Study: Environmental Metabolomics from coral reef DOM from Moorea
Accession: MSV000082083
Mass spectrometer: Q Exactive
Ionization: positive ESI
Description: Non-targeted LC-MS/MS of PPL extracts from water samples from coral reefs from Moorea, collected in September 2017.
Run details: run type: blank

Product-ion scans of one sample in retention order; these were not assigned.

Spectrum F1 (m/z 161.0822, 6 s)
79.0294 15
92.0496 10
93.0449 61
95.0605 16
96.0446 23
119.0606 20
120.0558 89
121.0637 24
134.0714 18
161.0826 100

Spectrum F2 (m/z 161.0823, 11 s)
79.0294 11
93.0449 63
95.0605 20
96.0445 27
111.0555 11
119.0605 21
120.0558 96
121.0636 28
134.0714 20
161.0825 100

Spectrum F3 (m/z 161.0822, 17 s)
79.0293 10
93.0449 56
95.0606 17
96.0445 23
111.0555 12
119.0606 21
120.0558 88
121.0636 24
134.0714 17
161.0826 100

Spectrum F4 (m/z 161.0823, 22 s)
79.0294 12
92.0494 11
93.0449 61
95.0605 20
96.0445 27
119.0605 25
120.0558 89
121.0637 27
134.0714 20
161.0826 100

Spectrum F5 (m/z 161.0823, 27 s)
79.0294 10
92.0496 12
93.0449 56
95.0606 21
96.0446 26
119.0606 22
120.0559 88
121.0636 27
134.0715 20
161.0827 100

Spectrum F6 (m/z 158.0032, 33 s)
78.9973 6
97.0078 42
106.9921 36
111.9686 2
116.9620 2
125.0027 100
130.0081 1
134.9725 2
148.0187 2
158.0033 2

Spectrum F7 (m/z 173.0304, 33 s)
90.9034 5
97.0078 2
99.0035 10
109.0650 3
122.0195 57
131.9300 3
132.0038 18
149.9408 14
150.0145 100
155.0708 2

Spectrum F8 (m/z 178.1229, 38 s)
91.0544 13
119.0494 44
178.1230 100

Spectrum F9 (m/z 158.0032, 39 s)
78.9973 7
84.9600 9
97.0078 46
102.9705 3
106.9921 38
111.9685 2
120.9812 2
125.0027 100
148.0188 2
158.0031 2

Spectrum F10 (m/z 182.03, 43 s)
80.9453 2
112.9662 2
116.9663 15
130.9822 18
131.9534 2
144.9977 14
154.9822 2
156.9979 8
159.0135 100
175.0085 2

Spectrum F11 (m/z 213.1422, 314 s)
88.0760 1
113.0168 2
129.0481 19
131.0273 5
145.0431 31
147.0223 3
179.1003 6
195.1316 18
197.1108 9
213.1422 100

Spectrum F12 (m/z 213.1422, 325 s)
95.0159 1
113.0166 1
129.0481 17
131.0274 5
145.0431 31
147.0222 2
179.1001 6
195.1315 18
197.1108 9
213.1422 100

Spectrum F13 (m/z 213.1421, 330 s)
88.0759 1
113.0165 2
129.0480 18
131.0273 5
145.0430 31
147.0222 2
179.1002 5
195.1315 18
197.1108 9
213.1421 100

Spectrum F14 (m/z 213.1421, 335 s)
95.0161 1
113.0169 1
129.0480 18
131.0273 5
145.0430 29
147.0221 3
179.1002 5
195.1314 18
197.1107 10
213.1421 100

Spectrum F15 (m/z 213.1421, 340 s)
88.0758 1
113.0166 2
129.0480 18
131.0273 5
145.0430 30
147.0222 3
179.1003 6
195.1315 19
197.1107 9
213.1422 100

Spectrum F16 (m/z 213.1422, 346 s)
88.0760 1
113.0169 1
129.0481 18
131.0275 5
145.0431 31
147.0222 3
179.1002 6
195.1315 19
197.1108 10
213.1422 100

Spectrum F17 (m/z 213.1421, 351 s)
95.0162 1
113.0167 1
129.0480 18
131.0273 5
145.0430 32
147.0223 3
179.1002 7
195.1315 20
197.1108 9
213.1422 100

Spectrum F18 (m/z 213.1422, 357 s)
88.0758 1
113.0169 2
129.0481 16
131.0274 5
145.0431 30
147.0223 3
179.1003 6
195.1316 19
197.1107 9
213.1422 100

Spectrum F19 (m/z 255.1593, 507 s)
95.0857 4
109.1014 14
125.0962 4
137.0963 6
139.0755 11
149.1328 10
151.1484 10
167.1434 7
195.1383 100
255.1593 9

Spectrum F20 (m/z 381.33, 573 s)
95.0160 1
113.0167 2
129.0480 12
131.0275 3
145.0430 17
147.0230 1
347.2881 3
363.3201 8
365.2993 4
381.3302 100

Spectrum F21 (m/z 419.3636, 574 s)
105.0700 79
117.0699 31
122.0967 6
131.0857 39
145.1011 11
355.2996 13
367.2992 6
384.3267 100
401.3528 31
419.3643 7

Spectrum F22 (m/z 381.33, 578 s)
95.0160 1
113.0163 1
129.0480 12
131.0272 2
145.0429 18
147.0219 2
347.2890 2
363.3196 7
365.2990 5
381.3302 100

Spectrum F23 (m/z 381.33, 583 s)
113.0165 2
129.0479 13
131.0271 2
145.0430 18
147.0226 1
171.0631 1
347.2883 3
363.3195 7
365.2993 3
381.3301 100

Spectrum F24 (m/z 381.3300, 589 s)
113.0165 2
129.0480 15
131.0273 3
145.0430 19
147.0224 1
347.2882 3
363.3190 7
365.2997 4
381.3302 100

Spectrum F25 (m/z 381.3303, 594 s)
95.0159 1
113.0169 1
129.0480 13
131.0272 2
145.0430 18
147.0222 1
347.2890 3
363.3197 7
365.2990 4
381.3304 100

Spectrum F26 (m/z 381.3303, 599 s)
95.0160 1
113.0170 1
129.0481 13
131.0276 2
145.0431 17
147.0223 2
347.2877 3
363.3196 7
365.2992 4
381.3306 100

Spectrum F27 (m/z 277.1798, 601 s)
119.0495 2
147.0443 78
165.0550 100
203.1070 19
221.1178 50
259.1694 5
277.1794 2

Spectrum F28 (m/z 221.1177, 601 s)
90.9769 5
119.0497 3
147.0443 100
165.0549 51
203.1069 15
221.1172 5

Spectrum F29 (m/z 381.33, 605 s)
113.0167 1
129.0480 14
131.0273 2
145.0429 19
147.0219 1
345.2731 1
347.2882 2
363.3194 7
365.2990 3
381.3301 100

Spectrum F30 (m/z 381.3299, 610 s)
95.0160 1
113.0167 2
129.0480 13
131.0274 2
145.0430 18
147.0221 1
347.2882 3
363.3195 7
365.2987 4
381.3302 100

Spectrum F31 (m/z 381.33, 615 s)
95.0159 1
113.0167 1
129.0480 14
131.0273 3
145.0430 18
147.0222 1
347.2885 3
363.3198 7
365.2989 4
381.3303 100

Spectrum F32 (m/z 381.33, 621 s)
113.0166 1
129.0480 14
131.0273 3
145.0429 18
147.0221 2
345.2740 1
347.2885 3
363.3196 7
365.2986 4
381.3302 100

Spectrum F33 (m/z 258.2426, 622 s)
80.9481 11
90.9768 2
93.0015 2
212.2372 8
227.1557 2
230.2481 100
240.2323 38
258.2429 85

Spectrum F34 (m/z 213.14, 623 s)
88.0759 2
113.0165 2
129.0480 18
131.0272 5
145.0430 30
147.0222 3
179.1001 7
195.1313 18
197.1106 9
213.1420 100

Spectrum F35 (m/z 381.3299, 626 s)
95.0162 1
113.0167 1
129.0480 14
131.0273 2
145.0430 19
147.0223 2
347.2879 3
363.3196 8
365.2992 4
381.3303 100

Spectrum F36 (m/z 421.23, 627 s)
80.9481 18
90.9768 19
146.9819 25
158.9642 13
203.0444 5
216.9233 15
221.0550 9
226.9517 9
321.1439 24
421.2332 100

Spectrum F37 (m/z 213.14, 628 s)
88.0759 2
113.0165 1
129.0480 18
131.0273 6
145.0429 31
147.0222 3
179.1000 6
195.1314 20
197.1106 9
213.1420 100

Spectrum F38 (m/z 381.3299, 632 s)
95.0160 1
113.0166 2
129.0480 14
131.0273 3
145.0430 19
147.0222 2
347.2882 3
363.3195 7
365.2986 4
381.3302 100

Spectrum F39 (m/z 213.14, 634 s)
88.0757 2
113.0166 2
129.0480 17
131.0274 5
145.0430 31
147.0222 3
179.1000 7
195.1315 18
197.1109 9
213.1421 100

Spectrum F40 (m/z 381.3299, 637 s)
95.0160 1
113.0167 1
129.0480 13
131.0273 2
145.0430 17
147.0224 1
347.2884 2
363.3197 7
365.2986 4
381.3302 100

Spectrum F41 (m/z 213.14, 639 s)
88.0759 2
113.0165 1
129.0480 18
131.0274 5
145.0430 30
147.0222 3
179.1003 6
195.1315 20
197.1108 10
213.1422 100

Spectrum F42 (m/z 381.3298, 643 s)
95.0159 1
113.0167 2
129.0480 13
131.0273 2
145.0430 18
147.0223 1
347.2884 3
363.3195 8
365.2992 4
381.3302 100

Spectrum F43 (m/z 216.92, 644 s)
80.9481 100
90.9768 28

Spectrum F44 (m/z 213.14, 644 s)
88.0759 2
113.0166 1
129.0480 18
131.0273 5
145.0430 30
147.0222 3
179.1003 7
195.1314 19
197.1107 9
213.1420 100

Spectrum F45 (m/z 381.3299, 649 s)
95.0160 1
113.0165 1
129.0480 13
131.0273 2
145.0430 17
147.0223 1
347.2880 2
363.3195 7
365.2987 4
381.3302 100

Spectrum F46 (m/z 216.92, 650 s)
80.9481 100
90.9768 28
149.0357 1

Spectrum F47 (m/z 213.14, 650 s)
88.0756 2
113.0166 1
129.0480 18
131.0273 5
145.0429 29
147.0222 2
179.1002 6
195.1314 17
197.1107 8
213.1420 100

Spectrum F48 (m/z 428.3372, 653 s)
81.0702 45
83.0858 36
95.0856 52
97.1014 41
109.1014 37
121.1013 17
123.1170 21
301.2885 38
319.3000 100
336.3262 69

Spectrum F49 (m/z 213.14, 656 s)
88.0757 4
113.0165 2
129.0479 17
131.0275 5
145.0429 32
147.0221 2
179.1003 6
195.1314 21
197.1106 9
213.1420 100

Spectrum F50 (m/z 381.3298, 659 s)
113.0166 1
129.0480 12
131.0276 3
145.0430 16
147.0227 1
345.2724 1
347.2887 3
363.3198 7
365.2988 4
381.3302 100

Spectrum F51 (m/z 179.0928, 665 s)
95.0605 22
96.0558 4
110.0715 4
120.0557 7
133.0652 3
137.0823 100
138.0658 2
161.0600 18
161.0823 2
179.0930 18

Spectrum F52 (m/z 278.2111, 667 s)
107.0729 1
150.0553 1
151.0631 29
166.0865 84
278.2115 100

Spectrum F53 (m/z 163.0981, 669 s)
81.0450 41
82.0528 44
95.0606 11
97.0762 5
98.0716 6
122.0715 100
123.0793 34
136.0871 28
140.0821 30
163.0981 80

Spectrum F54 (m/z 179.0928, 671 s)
95.0605 22
96.0559 3
97.0398 2
110.0714 3
120.0558 6
122.0716 1
137.0824 100
138.0663 2
161.0826 2
179.0931 17

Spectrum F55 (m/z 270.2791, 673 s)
112.1429 1
158.1543 18
243.0542 2
270.2793 100

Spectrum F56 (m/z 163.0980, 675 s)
79.0294 4
81.0450 37
82.0528 39
95.0604 13
98.0715 8
122.0715 100
123.0793 41
136.0872 29
140.0821 33
163.0982 91

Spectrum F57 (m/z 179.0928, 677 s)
95.0605 25
96.0558 3
110.0714 4
120.0559 7
122.0713 1
137.0824 100
138.0664 2
161.0828 4
179.0931 16

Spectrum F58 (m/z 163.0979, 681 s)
81.0450 42
82.0528 48
95.0606 13
97.0760 6
98.0716 7
122.0715 100
123.0793 39
136.0872 32
140.0820 31
163.0981 81

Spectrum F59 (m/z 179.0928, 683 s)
95.0605 24
96.0556 4
97.0397 1
110.0715 3
120.0557 6
122.0713 2
137.0824 100
138.0667 2
161.0827 3
179.0932 16

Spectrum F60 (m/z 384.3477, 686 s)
81.0701 16
83.0858 26
95.0857 19
97.1014 31
111.1169 13
135.1171 18
149.1328 14
303.3044 22
321.3159 33
338.3420 100

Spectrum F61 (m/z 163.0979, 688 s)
79.0293 6
81.0450 46
82.0528 46
95.0606 10
98.0715 7
122.0715 100
123.0792 36
136.0871 33
140.0820 33
163.0981 92

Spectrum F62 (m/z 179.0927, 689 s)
95.0605 21
96.0558 3
97.0399 2
110.0714 3
120.0558 6
122.0716 2
137.0824 100
138.0666 2
161.0822 3
179.0930 17

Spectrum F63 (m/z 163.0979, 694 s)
81.0450 44
82.0528 39
95.0605 11
97.0764 5
98.0714 9
122.0715 100
123.0792 32
136.0871 27
140.0820 28
163.0981 81

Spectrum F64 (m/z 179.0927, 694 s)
95.0605 27
96.0558 3
110.0714 4
120.0557 7
122.0714 1
136.0874 1
137.0824 100
138.0665 2
161.0823 3
179.0930 14

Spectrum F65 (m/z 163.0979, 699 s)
81.0450 34
82.0528 38
95.0605 11
97.0761 5
98.0714 9
122.0715 100
123.0793 37
136.0872 30
140.0820 32
163.0981 82

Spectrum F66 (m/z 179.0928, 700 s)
95.0605 23
96.0558 4
97.0396 1
110.0714 3
120.0559 6
122.0713 1
137.0824 100
138.0666 3
161.0826 3
179.0932 18

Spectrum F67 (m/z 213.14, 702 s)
88.0759 2
95.0160 2
129.0479 19
131.0273 5
145.0430 28
147.0223 2
179.1000 6
195.1314 19
197.1106 9
213.1421 100

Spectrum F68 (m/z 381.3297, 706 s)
90.9768 1
113.0165 1
129.0479 13
131.0270 2
145.0430 17
147.0224 1
347.2889 2
363.3189 8
365.2996 3
381.3302 100

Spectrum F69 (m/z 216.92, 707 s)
80.9481 100
90.9768 28
107.9670 5

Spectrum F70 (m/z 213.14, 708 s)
95.0157 1
113.0166 2
129.0479 18
131.0272 5
145.0429 32
147.0221 3
179.1001 7
195.1314 19
197.1107 10
213.1420 100

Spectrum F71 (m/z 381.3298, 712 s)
113.0165 1
129.0480 14
131.0274 2
145.0430 18
147.0222 2
347.2888 3
363.3200 8
365.2986 4
381.3303 100

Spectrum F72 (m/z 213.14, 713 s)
95.0159 1
113.0166 1
129.0480 17
131.0274 5
145.0430 29
147.0221 3
179.1002 7
195.1314 18
197.1106 9
213.1421 100

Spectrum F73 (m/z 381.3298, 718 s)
113.0168 1
129.0480 13
131.0274 2
145.0430 18
147.0221 1
345.2729 1
347.2886 2
363.3204 8
365.2985 4
381.3303 100

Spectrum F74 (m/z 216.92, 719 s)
80.9481 100
90.9768 28
107.9669 1

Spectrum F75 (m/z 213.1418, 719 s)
113.0166 2
129.0480 19
131.0273 5
145.0429 33
147.0220 3
179.1000 6
195.0943 1
195.1314 20
197.1107 10
213.1420 100

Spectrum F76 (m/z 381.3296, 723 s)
95.0160 1
113.0168 2
129.0480 14
131.0272 3
145.0430 18
147.0226 2
347.2885 3
363.3196 7
365.2991 4
381.3303 100

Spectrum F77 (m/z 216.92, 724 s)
80.9481 100
90.9768 29
107.9669 2

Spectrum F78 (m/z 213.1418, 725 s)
113.0165 1
129.0480 19
131.0273 5
145.0430 31
147.0223 3
179.1002 5
195.0950 1
195.1314 19
197.1106 8
213.1421 100

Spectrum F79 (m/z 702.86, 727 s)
90.9767 38
158.9643 52
226.9518 100
294.9386 4
362.9269 20
385.3327 1
430.9147 4

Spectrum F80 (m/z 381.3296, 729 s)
95.0161 1
113.0167 1
129.0480 13
131.0271 2
145.0430 17
147.0224 1
347.2868 3
363.3194 6
365.2977 3
381.3301 100

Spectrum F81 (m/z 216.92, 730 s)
80.9481 100
90.9768 28
107.9669 2

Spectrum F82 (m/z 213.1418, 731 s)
95.0161 1
113.0166 2
129.0480 18
131.0272 4
145.0430 33
147.0221 3
179.1000 5
195.1314 19
197.1107 9
213.1420 100

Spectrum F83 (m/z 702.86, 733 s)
90.9768 40
158.9643 54
226.9519 100
294.9389 5
362.9270 19
430.9153 5

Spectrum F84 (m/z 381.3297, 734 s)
113.0166 2
129.0480 12
131.0275 3
145.0429 18
147.0219 1
345.2732 1
347.2878 3
363.3202 7
365.2988 4
381.3301 100

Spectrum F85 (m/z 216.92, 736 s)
80.9481 100
90.9768 28
107.9669 2

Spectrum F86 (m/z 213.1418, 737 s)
88.0757 1
113.0163 1
129.0480 18
131.0275 5
145.0430 30
147.0223 2
179.1000 6
195.1316 19
197.1107 10
213.1421 100

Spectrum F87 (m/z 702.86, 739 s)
90.9768 31
158.9644 46
226.9520 100
294.9395 4
362.9273 20
430.9143 4

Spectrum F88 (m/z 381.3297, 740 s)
113.0166 1
129.0480 13
131.0273 2
145.0429 17
147.0225 2
347.2907 2
363.3197 6
365.2988 4
381.3303 100

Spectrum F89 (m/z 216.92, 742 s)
80.9481 100
90.9768 30
107.9670 2

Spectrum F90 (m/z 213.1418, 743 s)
88.0760 2
95.0160 1
129.0480 18
131.0272 6
145.0429 33
147.0223 2
179.1001 6
195.1314 19
197.1108 8
213.1421 100

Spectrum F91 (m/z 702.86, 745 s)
90.9768 38
158.9644 56
226.9519 100
294.9374 4
362.9270 20
430.9149 5

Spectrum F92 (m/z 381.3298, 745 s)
95.0160 1
113.0169 1
129.0480 12
131.0274 2
145.0430 17
147.0223 1
347.2911 2
363.3198 7
365.2995 3
381.3302 100

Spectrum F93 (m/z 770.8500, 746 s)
90.9768 33
158.9644 51
172.9669 1
226.9519 100
294.9384 5
362.9265 23
430.8015 1
430.9168 11
434.3761 1

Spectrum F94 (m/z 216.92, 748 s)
80.9481 100
90.9768 29
107.9669 2

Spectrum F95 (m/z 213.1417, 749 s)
88.0758 1
113.0166 2
129.0480 18
131.0273 5
145.0430 31
147.0221 3
179.1003 7
195.1314 18
197.1109 9
213.1421 100

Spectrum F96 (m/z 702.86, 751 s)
90.9768 36
158.9643 49
226.9519 100
294.9398 5
362.9269 22
430.9151 5

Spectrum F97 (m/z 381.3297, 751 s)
95.0160 1
113.0167 2
129.0479 12
131.0273 3
145.0430 19
147.0219 1
347.2880 3
363.3198 7
365.2993 3
381.3303 100

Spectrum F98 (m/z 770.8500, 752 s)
90.9768 37
158.9644 52
226.9519 100
294.9386 5
362.9270 22
430.9164 10

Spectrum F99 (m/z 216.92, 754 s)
80.9481 100
90.9768 29
107.9670 2

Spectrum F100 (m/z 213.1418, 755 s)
88.0758 1
113.0167 1
129.0480 16
131.0273 4
145.0430 30
147.0219 3
179.0999 6
195.1316 18
197.1105 9
213.1421 100
